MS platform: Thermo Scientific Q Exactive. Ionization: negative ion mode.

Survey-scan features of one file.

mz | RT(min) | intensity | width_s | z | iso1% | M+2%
224.803 | 5.75 | 5.9e4 | 3 | - | - | -
184.919 | 5.75 | 5.2e4 | 3 | - | - | -
376.906 | 5.75 | 5.1e4 | 5 | - | - | -
100.004 | 5.75 | 4.9e4 | 9 | - | - | -
157.871 | 5.75 | 4.6e4 | 3 | - | - | -
231.087 | 5.75 | 4.5e4 | 7 | - | - | -
160.949 | 5.75 | 4.4e4 | 3 | - | - | -
175.061 | 5.75 | 4.3e4 | 6 | - | - | -
103.025 | 5.75 | 3.5e4 | 4 | - | - | -
161.944 | 5.75 | 3.4e4 | 3 | - | - | -
164.035 | 5.75 | 3.2e4 | 8 | - | - | -
187.061 | 5.75 | 3.0e4 | 8 | - | - | -
79.957 | 5.75 | 2.8e4 | 4 | - | - | -
158.939 | 5.76 | 3.1e5 | 4 | - | - | -
104.021 | 5.76 | 3.0e5 | 5 | - | - | -
74.024 | 5.76 | 2.3e5 | 4 | - | - | -
119.976 | 5.76 | 1.8e5 | 4 | - | - | -
165.038 | 5.76 | 1.3e5 | 5 | - | - | -
160.935 | 5.76 | 1.3e5 | 2 | - | - | -
116.935 | 5.76 | 1.1e5 | 8 | - | - | -
135.030 | 5.76 | 1.1e5 | 3 | - | - | -
251.071 | 5.76 | 1.0e5 | 6 | - | - | -
159.066 | 5.76 | 9.7e4 | 8 | - | - | -
72.009 | 5.76 | 8.8e4 | 4 | - | - | -
172.958 | 5.76 | 6.9e4 | 5 | - | - | -
159.939 | 5.76 | 5.6e4 | 4 | - | - | -
183.005 | 5.76 | 5.2e4 | 8 | - | - | -
376.963 | 5.76 | 4.6e4 | 5 | - | - | -
99.926 | 5.76 | 4.4e4 | 3 | - | - | -
72.993 | 5.76 | 3.7e4 | 10 | - | - | -
201.113 | 5.76 | 3.3e4 | 6 | - | - | -
303.233 | 5.76 | 2.8e4 | 8 | - | - | -
203.028 | 5.77 | 3.3e5 | 3 | - | - | -
156.912 | 5.77 | 1.5e5 | 5 | - | - | -
156.001 | 5.77 | 6.4e4 | 9 | - | - | -
96.960 | 5.77 | 5.6e4 | 6 | - | - | -
168.030 | 5.77 | 3.4e4 | 8 | - | - | -
265.075 | 5.78 | 2.5e5 | 3 | - | - | -
130.061 | 5.78 | 1.3e5 | 32 | - | - | -
418.974 | 5.78 | 1.2e5 | 2 | - | - | -
278.986 | 5.78 | 1.2e5 | 2 | - | - | -
246.981 | 5.78 | 9.3e4 | 3 | - | - | -
137.061 | 5.78 | 9.2e4 | 2 | - | - | -
333.156 | 5.78 | 8.3e4 | 2 | - | - | -
120.017 | 5.78 | 7.4e4 | 2 | - | - | -
102.056 | 5.78 | 5.5e4 | 9 | - | - | -
142.074 | 5.79 | 3.3e5 | 2 | - | - | -
390.001 | 5.79 | 2.7e5 | 3 | - | - | -
459.327 | 5.79 | 2.3e5 | 3 | 1 | 39 | -
328.984 | 5.79 | 1.9e5 | 3 | - | - | -
813.014 | 5.79 | 1.2e5 | 3 | - | - | -
472.004 | 5.79 | 1.1e5 | 4 | - | - | -
190.016 | 5.79 | 1.0e5 | 2 | - | - | -
428.022 | 5.79 | 1.7e5 | 4 | - | - | -
137.991 | 5.79 | 1.3e5 | 2 | - | - | -
197.043 | 5.79 | 6.6e4 | 3 | - | - | -
141.196 | 5.80 | 2.8e5 | 3 | - | - | -
727.521 | 5.80 | 2.7e5 | 4 | - | - | -
198.975 | 5.80 | 1.9e5 | 11 | - | - | -
627.018 | 5.80 | 1.7e5 | 3 | - | - | -
225.027 | 5.81 | 2.9e5 | 7 | - | - | -
468.698 | 5.81 | 2.1e5 | 6 | - | - | -
701.023 | 5.81 | 1.7e5 | 7 | - | - | -
82.003 | 5.82 | 2.3e5 | 5 | - | - | -
444.985 | 5.82 | 2.2e5 | 3 | - | - | -
768.522 | 5.83 | 2.4e5 | 4 | - | - | -
550.611 | 5.83 | 9.3e4 | 5 | - | - | -
633.549 | 5.84 | 1.9e5 | 6 | - | - | -
125.993 | 5.84 | 7.6e4 | 11 | - | - | -
728.021 | 5.84 | 6.5e4 | 6 | - | - | -
973.026 | 5.85 | 3.1e5 | 3 | - | - | -
280.978 | 5.85 | 2.8e5 | 9 | - | - | -
124.002 | 5.85 | 2.7e5 | 19 | - | - | -
839.547 | 5.85 | 2.0e5 | 2 | - | - | -
97.026 | 5.85 | 8.9e4 | 10 | - | - | -
223.916 | 5.85 | 8.6e4 | 10 | - | - | -
577.549 | 5.85 | 8.1e4 | 10 | - | - | -
809.523 | 5.86 | 3.2e5 | 8 | - | - | -
362.982 | 5.86 | 3.1e5 | 7 | - | - | -
82.003 | 5.86 | 2.2e5 | 4 | - | - | -
140.985 | 5.86 | 2.1e5 | 9 | - | - | -
85.595 | 5.86 | 5.9e4 | 7 | - | - | -
575.996 | 5.87 | 1.9e5 | 4 | - | - | -
715.654 | 5.87 | 1.3e5 | 4 | - | - | -
115.076 | 5.87 | 5.1e4 | 7 | - | - | -
72.072 | 5.87 | 4.5e4 | 5 | - | - | -
850.524 | 5.88 | 2.8e5 | 10 | 2 | 63 | -
203.032 | 5.88 | 2.5e5 | 13 | - | - | -
619.020 | 5.88 | 2.3e5 | 5 | - | - | -
210.000 | 5.88 | 2.1e5 | 13 | - | - | -
632.528 | 5.88 | 2.1e5 | 6 | 1 | 49 | -
226.027 | 5.88 | 2.1e5 | 5 | - | - | -
932.527 | 5.88 | 2.0e5 | 8 | - | - | -
691.187 | 5.88 | 1.7e5 | 8 | - | - | -
88.040 | 5.88 | 5.0e4 | 6 | - | - | -
897.498 | 5.89 | 3.0e5 | 12 | - | - | -
740.002 | 5.89 | 2.4e5 | 4 | - | - | -
374.006 | 5.89 | 1.5e5 | 3 | - | - | -
550.619 | 5.90 | 3.0e5 | 8 | - | - | -
686.519 | 5.91 | 2.6e5 | 4 | - | - | -
292.003 | 5.91 | 8.2e4 | 5 | - | - | -
891.525 | 5.92 | 3.3e5 | 6 | - | - | -
904.008 | 5.92 | 2.2e5 | 4 | - | - | -
444.985 | 5.92 | 1.6e5 | 3 | - | - | -
374.014 | 5.92 | 1.5e5 | 4 | - | - | -
986.009 | 5.92 | 1.3e5 | 7 | - | - | -
283.029 | 5.93 | 3.1e5 | 11 | - | - | -
591.024 | 5.93 | 2.7e5 | 9 | - | - | -
140.989 | 5.93 | 2.2e5 | 5 | - | - | -
447.035 | 5.93 | 1.8e5 | 4 | - | - | -
692.073 | 5.93 | 1.4e5 | 6 | - | - | -
635.014 | 5.93 | 7.3e4 | 11 | - | - | -
697.997 | 5.93 | 2.1e5 | 3 | - | - | -
365.032 | 5.93 | 2.1e5 | 13 | - | - | -
551.444 | 5.93 | 2.0e5 | 5 | - | - | -
157.087 | 5.93 | 1.6e5 | 4 | - | - | -
604.014 | 5.95 | 3.0e5 | 7 | - | - | -
346.019 | 5.95 | 2.5e5 | 12 | - | - | -
610.069 | 5.95 | 2.3e5 | 12 | - | - | -
774.075 | 5.95 | 2.0e5 | 4 | - | - | -
529.069 | 5.95 | 1.7e5 | 4 | - | - | -
197.043 | 5.95 | 1.5e5 | 10 | - | - | -
447.067 | 5.95 | 1.4e5 | 3 | - | - | -
510.025 | 5.95 | 1.4e5 | 10 | - | - | -
533.992 | 5.95 | 1.3e5 | 7 | - | - | -
468.707 | 5.96 | 2.4e5 | 4 | - | - | -
553.011 | 5.96 | 2.4e5 | 6 | - | - | -
780.000 | 5.96 | 2.1e5 | 7 | - | - | -
657.498 | 5.97 | 1.4e5 | 3 | - | - | -
264.016 | 5.97 | 1.3e5 | 11 | - | - | -
171.027 | 5.97 | 1.1e5 | 6 | - | - | -
137.991 | 5.98 | 2.0e5 | 8 | - | - | -
563.013 | 5.98 | 4.5e4 | 4 | - | - | -
862.004 | 5.99 | 1.9e5 | 3 | - | - | -
144.077 | 5.99 | 1.2e5 | 4 | - | - | -
862.504 | 5.99 | 5.9e4 | 4 | - | - | -
926.965 | 6.00 | 9.9e4 | 6 | - | - | -
873.984 | 6.00 | 5.6e4 | 3 | - | - | -
575.495 | 6.00 | 3.8e4 | 5 | - | - | -
141.196 | 6.01 | 2.8e5 | 3 | - | - | -
697.998 | 6.01 | 2.5e5 | 6 | 2 | 44 | -
657.999 | 6.01 | 2.1e5 | 6 | - | - | -
140.839 | 6.01 | 2.1e5 | 3 | - | - | -
493.994 | 6.01 | 1.2e5 | 10 | - | - | -
390.294 | 6.01 | 1.2e5 | 8 | - | - | -
832.982 | 6.01 | 9.0e4 | 7 | - | - | -
267.090 | 6.01 | 4.6e4 | 6 | - | - | -
120.977 | 6.01 | 4.2e4 | 5 | - | - | -
140.986 | 6.02 | 1.6e5 | 7 | - | - | -
140.982 | 6.02 | 1.3e5 | 7 | - | - | -
283.060 | 6.02 | 1.3e5 | 3 | - | - | -
616.496 | 6.02 | 1.0e5 | 5 | - | - | -
615.995 | 6.03 | 2.9e5 | 5 | - | - | -
74.024 | 6.03 | 2.3e5 | 5 | - | - | -
238.994 | 6.03 | 1.7e5 | 15 | - | - | -
141.044 | 6.03 | 1.4e5 | 8 | - | - | -
72.009 | 6.03 | 8.3e4 | 8 | - | - | -
486.006 | 6.03 | 5.2e4 | 7 | - | - | -
463.012 | 6.04 | 2.8e5 | 17 | - | - | -
459.327 | 6.04 | 2.4e5 | 11 | - | - | -
251.071 | 6.04 | 1.9e5 | 8 | - | - | -
130.060 | 6.04 | 1.6e5 | 3 | - | - | -
365.063 | 6.04 | 1.2e5 | 7 | - | - | -
82.003 | 6.04 | 1.1e5 | 5 | - | - | -
553.987 | 6.04 | 4.6e4 | 5 | - | - | -
463.255 | 6.04 | 3.5e4 | 4 | - | - | -
245.043 | 6.05 | 2.7e5 | 7 | - | - | -
120.017 | 6.05 | 1.6e5 | 3 | - | - | -
461.276 | 6.05 | 7.4e4 | 7 | - | - | -
750.979 | 6.05 | 7.1e4 | 3 | - | - | -
327.046 | 6.05 | 3.8e4 | 4 | - | - | -
382.012 | 6.05 | 3.0e4 | 5 | - | - | -
265.075 | 6.06 | 2.6e5 | 9 | - | - | -
328.984 | 6.06 | 2.0e5 | 23 | - | - | -
113.993 | 6.06 | 3.6e4 | 9 | - | - | -
417.322 | 6.07 | 2.6e5 | 24 | - | - | -
158.989 | 6.07 | 1.4e5 | 29 | - | - | -
273.053 | 6.07 | 9.9e4 | 3 | - | - | -
102.056 | 6.07 | 7.8e4 | 8 | - | - | -
411.991 | 6.07 | 6.9e4 | 7 | - | - | -
762.959 | 6.07 | 4.5e4 | 8 | - | - | -
246.981 | 6.08 | 1.8e5 | 60 | - | - | -
166.994 | 6.08 | 9.3e4 | 216 | - | - | -
844.964 | 6.08 | 9.1e4 | 4 | - | - | -
150.056 | 6.08 | 7.6e4 | 9 | - | - | -
627.975 | 6.08 | 7.3e4 | 8 | - | - | -
668.976 | 6.08 | 6.2e4 | 7 | - | - | -
137.028 | 6.08 | 5.6e4 | 5 | - | - | -
307.998 | 6.08 | 2.8e5 | 9 | - | - | -
472.003 | 6.08 | 1.4e5 | 5 | - | - | -
142.996 | 6.08 | 1.1e5 | 13 | - | - | -
554.006 | 6.08 | 1.0e5 | 3 | - | - | -
120.020 | 6.08 | 9.4e4 | 5 | - | - | -
140.839 | 6.08 | 9.4e4 | 3 | - | - | -
82.003 | 6.08 | 9.2e4 | 4 | - | - | -
111.045 | 6.08 | 8.9e4 | 9 | - | - | -
121.014 | 6.08 | 7.4e4 | 7 | - | - | -
433.244 | 6.08 | 7.2e4 | 5 | - | - | -
791.981 | 6.08 | 6.3e4 | 7 | - | - | -
157.012 | 6.08 | 6.1e4 | 6 | - | - | -
